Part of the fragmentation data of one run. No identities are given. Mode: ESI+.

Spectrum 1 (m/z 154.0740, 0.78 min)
[87.0284,1] [96.0312,1] [105.0391,16] [107.0408,4] [112.9922,3] [113.9817,3] [114.0444,3] [115.0066,5] [116.0086,3] [117.0938,3] [125.0527,5] [133.0173,3] [134.0577,9] [135.0563,4] [135.9423,1] [136.1026,2] [149.0141,1] [151.0294,2] [154.0752,100]

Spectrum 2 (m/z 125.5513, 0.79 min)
[87.0272,100] [89.9414,60] [97.0067,81]

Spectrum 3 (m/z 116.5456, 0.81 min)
[98.9745,26] [99.0435,23] [105.0358,68] [105.1164,13] [114.0449,100]

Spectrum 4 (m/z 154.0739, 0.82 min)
[79.0248,2] [87.0252,2] [94.9249,1] [96.0004,1] [96.0343,2] [105.0373,10] [105.0714,1] [114.0404,1] [115.0062,4] [115.0241,1] [116.0105,1] [118.0932,1] [122.1463,1] [125.0551,6] [131.0025,2] [133.0170,5] [134.0589,7] [136.1062,2] [151.0283,3] [154.0752,100]

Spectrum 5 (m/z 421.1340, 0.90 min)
[132.1086,8] [157.0831,22] [173.0572,7] [191.0582,13] [192.0612,5] [193.0509,31] [194.0538,6] [211.0635,26] [213.0390,9] [214.0029,4] [238.8949,5] [241.0376,25] [242.1380,6] [259.0470,44] [260.0466,5] [261.0745,5] [286.9988,8] [287.0414,67] [287.0771,18] [287.1123,4] [287.1645,8] [305.0519,100] [306.0320,8] [306.0575,7] [307.1322,10] [307.1772,6] [308.1418,7] [309.1307,6] [309.1783,5] [323.0500,7] [324.1210,5] [325.1319,5] [328.0615,5] [363.0569,6] [377.1129,8] [421.1348,25]

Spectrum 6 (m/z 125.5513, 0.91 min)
[96.0333,58] [105.0367,100] [115.0113,41]

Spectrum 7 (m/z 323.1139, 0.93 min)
[106.9411,10] [131.9485,12] [148.9890,20] [149.9571,14] [154.0758,19] [187.1004,12] [188.0114,17] [189.1239,11] [190.0645,9] [205.0127,6] [206.0282,8] [207.0318,33] [208.0309,22] [209.0249,12] [225.0312,13] [237.0596,8] [266.2520,5] [304.2295,8] [321.1174,8] [323.1127,100]

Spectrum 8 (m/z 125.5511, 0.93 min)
[83.0560,73] [98.9975,92] [105.0381,100] [110.0265,63] [113.9638,82] [117.0155,75] [117.0375,60]

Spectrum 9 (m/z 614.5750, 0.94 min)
[112.9917,14] [154.0741,100] [155.0754,18] [191.0548,3] [209.0734,10] [220.0558,16] [248.9190,17] [267.1085,13] [307.1412,28] [309.9509,9] [319.9435,16] [321.9276,13] [329.9538,23] [333.0214,12] [402.9743,14] [413.9354,7] [421.0200,19] [432.9479,13] [434.0875,5] [437.9669,5] [453.9627,20] [478.2358,11] [480.0920,13] [481.8875,16] [482.1787,11] [483.0103,21] [499.0055,20] [542.7423,3] [547.5275,95] [547.6682,25] [548.4016,6] [548.6508,15] [549.9536,4] [605.8660,8]

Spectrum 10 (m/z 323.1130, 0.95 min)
[116.9604,8] [130.9775,8] [148.9910,8] [164.9850,11] [167.0046,17] [204.0450,9] [205.0189,11] [207.0281,28] [209.0836,11] [209.1671,5] [222.0234,14] [224.0297,7] [256.0932,11] [267.0734,13] [274.1053,8] [279.1118,4] [316.8535,3] [323.1112,100]

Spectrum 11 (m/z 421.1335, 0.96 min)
[157.0820,41] [172.0312,7] [173.0470,6] [189.0457,4] [191.0594,17] [193.0562,9] [196.0545,4] [207.0274,3] [209.0651,5] [211.0641,35] [212.1211,5] [217.1022,21] [229.0715,7] [230.0760,3] [239.0185,5] [241.0324,39] [248.3143,7] [259.0434,23] [259.0770,4] [273.1046,5] [283.2300,8] [287.0401,67] [287.1202,9] [287.2178,6] [288.0441,4] [289.0457,7] [289.9832,4] [305.0517,100] [306.0868,4] [307.0488,4] [307.0993,4] [323.1150,9] [362.9829,4] [379.2105,5] [402.1058,4] [421.1332,29]

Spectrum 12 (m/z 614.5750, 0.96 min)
[125.0504,25] [154.0731,98] [155.0195,11] [191.0541,18] [307.1376,16] [339.9415,12] [342.8981,15] [366.3957,20] [386.9707,10] [391.1003,18] [436.9789,18] [443.0376,20] [453.9378,21] [455.5407,22] [478.2089,29] [480.1067,14] [489.4901,23] [503.1626,9] [512.1898,14] [547.5319,100] [548.0264,21] [549.0309,12] [556.5256,23]

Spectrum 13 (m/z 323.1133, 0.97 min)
[139.0572,11] [146.9752,15] [148.9885,29] [149.0932,6] [154.0779,18] [156.0687,18] [177.9980,14] [187.0035,10] [205.0146,35] [205.0807,12] [207.0322,82] [208.0331,3] [220.0312,16] [222.0172,12] [224.0356,19] [237.0615,15] [265.0802,11] [303.1185,12] [321.1477,13] [323.1134,100]

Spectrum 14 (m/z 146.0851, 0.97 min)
[117.0389,28] [128.0192,16] [133.9789,25] [142.9832,22] [146.0868,100]

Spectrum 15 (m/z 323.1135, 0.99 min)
[130.9778,7] [148.9871,8] [166.9976,8] [189.1219,10] [207.0290,48] [208.0277,9] [220.0280,7] [221.0023,7] [222.0186,7] [224.0309,6] [224.9693,2] [234.0495,6] [278.0743,8] [305.1118,10] [321.1313,16] [323.1146,100]

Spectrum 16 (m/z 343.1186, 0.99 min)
[110.0763,11] [158.0913,9] [169.0372,7] [171.0317,10] [173.0484,3] [173.0679,8] [191.0561,32] [209.0679,15] [214.0717,8] [224.1012,7] [227.0340,62] [229.0323,12] [230.0282,4] [245.0465,14] [269.1404,7] [276.1142,8] [289.1375,9] [307.1423,100] [308.1537,6] [308.2228,6] [324.1270,8] [327.1935,6] [343.1177,56]

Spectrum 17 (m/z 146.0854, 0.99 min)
[99.0283,17] [105.0406,31] [117.0651,45] [133.0131,26] [135.0470,8] [146.0854,100]

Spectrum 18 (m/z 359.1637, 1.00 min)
[141.0079,5] [157.0824,100] [158.0852,4] [165.0052,4] [189.0338,5] [195.0567,14] [205.0422,3] [211.0464,5] [213.0568,3] [223.0454,11] [224.9939,11] [225.9980,7] [226.9489,3] [226.9908,5] [227.0485,4] [241.0565,10] [241.0945,7] [242.0528,4] [261.0577,3] [283.0948,4] [311.1291,5] [323.1181,7] [329.1541,4]

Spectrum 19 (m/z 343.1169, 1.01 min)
[109.0973,13] [112.0866,17] [116.0739,9] [171.0320,10] [173.0474,18] [191.0584,40] [209.0239,22] [209.0691,53] [211.0219,13] [227.0365,100] [227.0851,10] [237.0629,6] [244.7650,5] [261.1065,11] [267.1239,8] [268.0587,14] [290.1295,8] [296.1213,8] [305.1216,8] [307.1429,77] [307.1979,18] [308.1347,11] [317.0711,15] [328.2066,17] [343.1184,71]

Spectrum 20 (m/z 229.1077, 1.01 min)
[133.0489,28] [161.0657,25] [162.0583,100] [162.0847,4] [205.0028,26] [207.0317,26] [211.1422,29] [211.9258,30] [213.8062,18]

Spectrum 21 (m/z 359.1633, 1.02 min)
[116.0922,16] [139.0357,11] [157.0852,100] [158.0839,28] [159.0872,10] [195.0465,20] [207.0237,7] [207.0452,15] [213.0574,14] [223.0435,23] [224.9971,14] [225.0645,14] [227.0378,22] [234.7975,9] [241.0569,49] [242.0638,17] [311.1379,33] [311.1823,13] [313.1608,11] [313.1774,12] [318.0993,9] [323.1112,10] [357.1413,10] [357.2119,7]

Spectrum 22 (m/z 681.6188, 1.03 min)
[154.0746,100] [155.0787,3] [163.0781,7] [173.0503,4] [191.0550,4] [209.0693,7] [221.1244,6] [307.1400,30] [308.1450,3] [454.9447,4] [547.5323,73] [547.6188,3] [548.0308,25] [551.7919,3] [556.5394,16] [557.0482,9] [614.5767,28] [614.6275,3] [615.0775,11] [657.9767,3]

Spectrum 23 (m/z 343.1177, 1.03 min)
[133.0154,14] [157.0812,10] [170.1142,13] [173.0498,11] [185.0918,8] [189.0308,12] [191.0593,28] [207.0535,10] [209.0241,22] [209.0640,10] [211.0157,13] [227.0344,84] [227.1712,5] [228.0370,5] [229.0311,27] [240.1346,14] [245.0479,20] [247.0525,11] [279.1425,10] [291.0933,7] [307.1159,10] [307.1480,100] [308.1401,14] [312.2841,6] [325.1330,16] [343.1174,97]

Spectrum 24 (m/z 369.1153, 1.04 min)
[130.9800,10] [156.0752,38] [157.0827,21] [161.0946,18] [189.0166,30] [207.0333,28] [233.0274,19] [233.0805,22] [235.0252,53] [248.9907,23] [253.0517,4] [254.0502,36] [259.0957,19] [275.0121,17] [313.0791,21] [323.1200,100]

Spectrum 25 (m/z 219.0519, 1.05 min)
[154.0743,100] [191.0585,13] [207.0518,5] [209.0714,14] [219.0551,26]

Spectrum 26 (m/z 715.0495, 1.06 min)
[326.9154,20] [331.0024,20] [332.8648,19] [351.8778,14] [370.9797,17] [374.8128,22] [380.0055,25] [388.9826,26] [389.9715,23] [392.8275,45] [400.9553,24] [410.8384,43] [411.8476,40] [428.8510,19] [434.2029,17] [446.8546,22] [447.1607,22] [447.8680,43] [464.8792,36] [465.8893,28] [466.8597,17] [466.9607,34] [467.9830,22] [468.9684,14] [469.9818,25] [481.9594,24] [484.8942,16] [484.9703,37] [511.2288,28] [557.8431,36] [566.9327,16] [580.9594,100] [581.3373,15] [582.9451,14] [583.9523,19] [713.2086,19]

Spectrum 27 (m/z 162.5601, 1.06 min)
[84.9594,41] [102.0939,18] [102.9661,20] [143.9958,24] [147.0612,19] [148.9880,100] [154.0699,27] [160.9706,6]

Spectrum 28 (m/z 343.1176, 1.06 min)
[115.0061,25] [150.0029,19] [157.0799,3] [171.0306,7] [173.0473,15] [189.0112,3] [189.0468,16] [190.0383,20] [207.0588,18] [209.0222,28] [209.0662,72] [215.1370,12] [227.0056,20] [227.0350,88] [227.1349,11] [229.0330,24] [245.0530,16] [249.1020,16] [250.0507,13] [252.0926,12] [307.1444,100] [310.3410,10] [325.2572,14] [327.2001,16] [328.2070,14] [343.1129,71]

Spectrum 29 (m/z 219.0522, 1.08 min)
[86.0595,3] [105.0423,3] [112.9905,6] [125.0538,7] [154.0742,100] [171.0337,6] [172.0303,3] [173.0518,4] [184.0589,3] [189.0424,4] [191.0561,12] [207.0561,4] [209.0698,20] [219.0544,34]

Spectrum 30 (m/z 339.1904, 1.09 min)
[139.1071,9] [157.0921,8] [170.0556,8] [188.0703,100] [191.0703,8] [205.0967,73] [206.0966,15] [234.1335,5] [242.0308,8] [291.1671,6] [292.1633,9] [308.9088,6] [337.1305,15]

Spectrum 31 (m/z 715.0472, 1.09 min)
[188.0868,19] [244.1128,15] [293.0236,16] [315.9683,15] [332.8614,20] [350.8683,16] [356.8102,31] [368.8989,28] [370.9786,25] [375.8260,13] [376.8060,16] [392.8292,28] [394.8288,17] [409.1254,25] [410.8368,27] [428.8510,39] [429.8599,15] [430.8708,26] [437.9334,16] [441.8972,13] [446.8593,43] [448.8511,23] [448.9810,22] [466.9572,19] [467.9653,24] [484.9144,27] [484.9589,27] [485.9583,16] [498.9238,20] [538.4614,24] [561.8898,21] [563.9976,16] [564.9538,13] [580.9608,100] [630.8863,18] [648.9992,14]

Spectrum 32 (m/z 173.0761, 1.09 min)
[96.0315,10] [105.0323,17] [106.9626,9] [125.0505,13] [130.0321,6] [138.9910,10] [145.0654,11] [151.0245,5] [154.0751,100] [171.0448,6] [173.0781,69]

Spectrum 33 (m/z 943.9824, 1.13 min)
[313.9988,100] [380.2402,29] [494.8290,31] [538.7706,59] [574.8436,41] [592.7546,61] [600.9538,35] [628.7642,47] [690.6609,17] [726.3133,55] [839.4435,15] [902.0159,48]

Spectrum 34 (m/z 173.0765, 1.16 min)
[103.0732,16] [123.0462,16] [130.0634,14] [133.0145,25] [133.9721,13] [134.0551,19] [154.0559,16] [154.0746,74] [161.0501,19] [173.0777,100]

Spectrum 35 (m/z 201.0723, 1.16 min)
[154.9078,2] [176.9851,11] [182.9818,7] [184.9632,31] [187.1155,12] [189.0482,15] [201.0722,100]

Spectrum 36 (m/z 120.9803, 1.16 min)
[84.9607,100] [102.9683,12] [104.0162,14] [120.9818,27]

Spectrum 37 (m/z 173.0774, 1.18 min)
[97.0651,8] [109.0637,8] [134.0591,13] [138.9496,7] [143.9696,8] [154.0717,15] [154.1244,9] [156.9745,7] [173.0792,100]

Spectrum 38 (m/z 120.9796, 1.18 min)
[84.9612,100] [84.9846,13] [100.0925,5] [102.9792,22] [117.0372,10] [118.0320,9] [120.9796,45]

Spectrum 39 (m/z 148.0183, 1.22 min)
[87.0423,51] [105.0388,66] [112.9766,54] [113.0586,51] [117.0458,11] [124.9684,30] [130.9999,50] [148.0154,100]

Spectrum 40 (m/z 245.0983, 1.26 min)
[157.0898,10] [162.9438,7] [183.1163,10] [209.1154,5] [228.1594,8] [228.9995,8] [229.1340,2] [233.1544,11] [245.0995,100]

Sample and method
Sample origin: Homo sapiens
MS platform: maXis
Preparation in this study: Skin swabbed with moist swab (50% ethanol), extracted in ethanol-water 1:1, internal standards sulfadimethoxine and sulfachloropyridazine; reverse phase C18, ESI positive, maXis QTOF.
Clinical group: healthy
Extract: ethanol-water 1:1
Material: facial skin swab
Method: C18 reverse phase, ESI positive, maXis
Dataset: Shiseido skin samples
Repository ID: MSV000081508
